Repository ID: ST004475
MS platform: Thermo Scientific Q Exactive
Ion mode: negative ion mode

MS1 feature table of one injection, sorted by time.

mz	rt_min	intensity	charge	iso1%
403.556	8.29	1.7e5	-	-
225.796	8.29	1.7e5	-	-
304.115	8.29	1.1e5	-	-
247.843	8.29	7.3e4	-	-
404.057	8.29	3.7e4	-	-
231.087	8.30	7.8e4	-	-
263.012	8.30	5.1e4	-	-
333.156	8.30	3.3e4	-	-
140.963	8.31	3.5e5	1	6
335.065	8.31	5.6e4	-	-
178.815	8.31	5.3e4	-	-
283.029	8.31	3.5e4	-	-
83.049	8.33	5.9e4	-	-
140.964	8.34	3.0e5	-	-
106.041	8.35	1.2e5	-	-
182.922	8.35	5.8e4	-	-
153.031	8.35	3.1e4	-	-
224.803	8.36	2.9e5	-	-
180.924	8.36	1.9e5	-	-
226.801	8.36	1.3e5	-	-
282.948	8.36	1.1e5	-	-
136.862	8.36	8.3e4	-	-
236.879	8.36	8.2e4	-	-
271.999	8.36	6.1e4	-	-
245.103	8.36	6.1e4	-	-
184.919	8.36	3.5e4	-	-
136.863	8.37	2.9e5	-	-
123.946	8.37	1.1e5	-	-
125.945	8.37	8.4e4	-	-
96.930	8.37	7.2e4	-	-
322.941	8.37	3.7e4	-	-
159.887	8.38	4.1e4	-	-
156.912	8.38	3.8e4	-	-
176.817	8.38	3.7e4	-	-
215.838	8.39	3.1e5	-	-
200.945	8.39	2.9e5	-	-
194.928	8.39	9.4e4	-	-
260.873	8.39	8.6e4	-	-
245.845	8.39	8.0e4	-	-
97.960	8.39	7.5e4	-	-
342.876	8.39	3.2e4	-	-
178.963	8.40	2.1e5	-	-
216.909	8.40	1.8e5	-	-
238.891	8.40	8.1e4	-	-
156.998	8.40	6.8e4	-	-
240.938	8.40	4.0e4	-	-
303.145	8.40	3.5e4	-	-
276.931	8.40	3.4e4	-	-
118.942	8.41	9.6e4	-	-
98.964	8.41	7.1e4	-	-
138.860	8.41	4.9e4	-	-
181.938	8.41	3.3e4	-	-
134.866	8.42	2.6e5	-	-
125.854	8.42	7.9e4	-	-
179.919	8.42	3.8e4	-	-
123.858	8.43	1.0e5	-	-
124.984	8.43	3.5e4	-	-
78.959	8.44	2.9e5	-	-
189.052	8.44	4.5e4	-	-
141.070	8.45	3.6e5	-	-
613.140	8.46	3.3e4	-	-
151.026	8.48	6.2e4	-	-
217.836	8.49	1.4e5	-	-
123.947	8.49	8.0e4	-	-
92.025	8.49	5.7e4	-	-
192.988	8.49	3.7e4	-	-
105.955	8.51	1.4e5	-	-
123.859	8.51	9.3e4	-	-
177.077	8.51	7.7e4	-	-
125.855	8.51	7.2e4	-	-
83.001	8.51	4.7e4	-	-
83.049	8.51	3.9e4	-	-
154.062	8.52	3.2e5	-	-
182.922	8.53	4.2e4	-	-
103.957	8.54	2.8e5	-	-
238.877	8.54	6.4e4	-	-
141.071	8.55	3.7e5	-	-
173.045	8.55	1.1e5	-	-
125.945	8.55	7.6e4	-	-
346.056	8.56	2.9e5	1	10
270.003	8.56	1.5e5	-	-
140.964	8.58	2.6e5	-	-
141.071	8.60	3.5e5	-	-
140.963	8.61	3.4e5	-	-
219.562	8.61	1.0e5	-	-
766.108	8.61	3.6e4	-	-
191.093	8.61	3.5e4	-	-
154.947	8.61	3.3e4	-	-
383.052	8.62	1.5e5	-	-
175.025	8.62	6.2e4	-	-
440.132	8.62	4.8e4	-	-
174.016	8.63	1.2e5	-	-
628.056	8.63	5.2e4	-	-
302.534	8.64	1.0e5	2	20
123.947	8.67	8.3e4	-	-
334.063	8.69	3.8e4	-	-
140.963	8.70	3.5e5	-	-
540.054	8.72	2.0e5	1	14
203.023	8.72	1.0e5	-	-
744.105	8.72	5.3e4	1	38
217.072	8.73	7.0e4	-	-
220.996	8.73	5.2e4	-	-
684.084	8.73	4.2e4	-	-
217.108	8.73	4.1e4	-	-
203.056	8.74	6.9e4	-	-
125.945	8.74	5.4e4	-	-
179.038	8.75	2.1e5	-	-
83.001	8.75	4.4e4	-	-
123.858	8.76	7.3e4	-	-
140.963	8.77	3.3e5	-	-
125.855	8.77	5.5e4	-	-
122.034	8.78	1.5e5	-	-
141.071	8.79	3.3e5	-	-
218.006	8.79	1.6e5	-	-
148.950	8.79	3.2e4	-	-
202.026	8.80	9.7e4	1	15
299.006	8.80	9.2e4	-	-
219.007	8.83	3.3e4	-	-
174.992	8.84	3.0e5	1	5
159.939	8.84	1.9e5	-	-
100.926	8.84	8.2e4	-	-
256.996	8.84	4.5e4	-	-
142.925	8.84	3.4e4	-	-
144.916	8.85	6.6e4	-	-
323.029	8.85	6.6e4	-	-
228.932	8.85	3.9e4	-	-
140.963	8.86	3.2e5	-	-
613.140	8.86	6.3e4	-	-
161.936	8.86	4.8e4	-	-
141.921	8.86	3.2e4	-	-
156.945	8.88	3.9e4	-	-
118.927	8.88	3.7e4	-	-
122.033	8.89	1.6e5	-	-
182.922	8.89	4.3e4	-	-
143.991	8.90	1.5e5	-	-
132.982	8.90	5.5e4	-	-
85.029	8.91	2.8e5	-	-
111.009	8.91	1.5e5	-	-
587.030	8.94	7.7e4	-	-
187.905	8.94	6.2e4	-	-
97.931	8.94	4.1e4	-	-
571.068	8.94	4.1e4	-	-
141.071	8.98	2.4e5	-	-
165.019	8.99	2.3e5	1	9
122.033	8.99	1.6e5	-	-
252.486	9.00	4.6e4	-	-
280.957	9.02	3.4e4	-	-
175.061	9.03	1.3e5	-	-
205.072	9.04	1.4e5	1	11
198.954	9.04	4.9e4	-	-
161.046	9.05	2.7e5	1	8
191.056	9.06	8.7e4	-	-
189.040	9.06	7.3e4	-	-
319.089	9.08	3.6e4	-	-
96.976	9.09	1.5e5	-	-
297.107	9.09	5.9e4	-	-
131.035	9.10	2.3e5	-	-
98.972	9.10	1.8e5	-	-
123.027	9.10	9.9e4	-	-
304.061	9.10	4.8e4	-	-
410.564	9.13	3.1e4	-	-
177.040	9.14	7.3e4	-	-
205.035	9.15	7.7e4	-	-
175.025	9.16	9.5e4	-	-
148.906	9.16	9.2e4	-	-
140.963	9.17	2.2e5	-	-
179.038	9.19	2.3e5	-	-
235.046	9.19	3.2e4	-	-
166.975	9.20	3.3e5	-	-
141.070	9.20	1.9e5	-	-
168.043	9.20	3.5e4	-	-
188.957	9.20	3.3e4	-	-
160.893	9.21	4.6e4	-	-
240.871	9.21	3.6e4	-	-
259.022	9.22	9.7e4	-	-
169.985	9.22	6.5e4	-	-
162.893	9.22	5.8e4	-	-
156.005	9.22	4.9e4	-	-
448.004	9.23	8.4e4	-	-
156.895	9.23	4.7e4	-	-
159.894	9.23	4.5e4	-	-
136.863	9.23	3.6e4	-	-
118.926	9.25	3.1e4	-	-
148.906	9.28	1.1e5	-	-
95.980	9.28	3.7e4	-	-
164.021	9.28	3.7e4	-	-
76.970	9.28	3.6e4	-	-
505.979	9.29	1.6e5	1	11
83.049	9.30	4.7e4	-	-
252.988	9.30	3.5e4	-	-
282.958	9.31	3.9e4	-	-
161.936	9.32	6.8e4	-	-
159.939	9.33	3.0e5	-	-
140.964	9.33	2.0e5	-	-
97.000	9.33	1.9e5	-	-
260.976	9.33	7.8e4	-	-
142.925	9.33	5.0e4	-	-
135.895	9.33	5.0e4	-	-
117.929	9.34	3.0e5	1	10
96.939	9.34	2.9e5	-	-
